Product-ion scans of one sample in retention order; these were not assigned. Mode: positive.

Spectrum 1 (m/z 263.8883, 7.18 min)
(115.9563, 7.1)
(118.9671, 9.3)
(126.9652, 7.4)
(127.1100, 8.7)
(181.0100, 6.1)
(192.8694, 5.8)
(194.8673, 6.1)
(222.8666, 15.8)
(223.0924, 6.8)
(227.9717, 11.9)
(228.8920, 7.7)
(233.8979, 5.8)
(234.9021, 6.1)
(235.8989, 15.8)
(236.9104, 14.8)
(240.8868, 6.4)
(243.8918, 8.4)
(244.8876, 8.4)
(245.8807, 15.8)
(256.8901, 6.1)
(262.1346, 100.0)
(263.8906, 25.1)

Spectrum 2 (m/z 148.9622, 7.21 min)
(105.0293, 25.0)
(116.9701, 55.9)
(126.9649, 32.4)
(148.9611, 100.0)

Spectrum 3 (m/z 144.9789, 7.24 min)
(95.9498, 7.0)
(103.9546, 8.1)
(114.9522, 15.9)
(118.0642, 9.6)
(121.9655, 100.0)
(131.9600, 39.1)
(144.9798, 31.0)

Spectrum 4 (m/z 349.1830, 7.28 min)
(113.0576, 6.1)
(130.9937, 5.6)
(178.9368, 7.5)
(227.0399, 5.6)
(255.9191, 6.7)
(263.2226, 7.8)
(295.0568, 7.8)
(299.0579, 9.5)
(304.0103, 12.6)
(324.9008, 5.3)
(328.0636, 7.8)
(347.1730, 13.1)
(349.1833, 100.0)

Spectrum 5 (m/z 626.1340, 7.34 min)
(245.9375, 3.4)
(541.0104, 3.5)
(559.0224, 3.1)
(622.0251, 10.3)
(623.0322, 100.0)
(624.0346, 19.0)

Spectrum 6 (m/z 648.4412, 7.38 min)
(174.1265, 3.6)
(206.1449, 3.2)
(300.1447, 3.2)
(337.1066, 100.0)
(338.1057, 13.0)
(438.2948, 4.4)
(467.8041, 3.3)
(633.4183, 3.3)
(648.4344, 24.7)

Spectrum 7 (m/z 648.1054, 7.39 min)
(117.0908, 3.8)
(213.1233, 5.3)
(233.1795, 3.1)
(247.8320, 3.1)
(337.1061, 100.0)
(338.1119, 17.7)
(505.3553, 3.8)
(648.1054, 17.9)

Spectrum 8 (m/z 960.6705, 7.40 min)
(249.0043, 9.1)
(267.1357, 7.7)
(307.0275, 5.8)
(311.2130, 10.8)
(318.2337, 6.9)
(336.9117, 9.7)
(337.1036, 10.5)
(466.7289, 5.0)
(505.3445, 8.6)
(528.3602, 5.8)
(557.6482, 5.2)
(601.2868, 5.0)
(679.4299, 5.5)
(689.6940, 5.2)
(850.8971, 5.5)
(881.5252, 6.4)
(895.0660, 5.2)
(911.7764, 6.9)
(939.9609, 6.1)
(958.1599, 5.5)
(958.6880, 20.4)
(960.6570, 100.0)

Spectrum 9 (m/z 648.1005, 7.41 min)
(117.0894, 3.5)
(174.0873, 3.1)
(297.2049, 3.1)
(337.1055, 100.0)
(338.1125, 12.5)
(351.2232, 3.3)

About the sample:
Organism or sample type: Homo sapiens
Mass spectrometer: maXis
Sample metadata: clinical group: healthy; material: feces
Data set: DrugMetabolism
MassIVE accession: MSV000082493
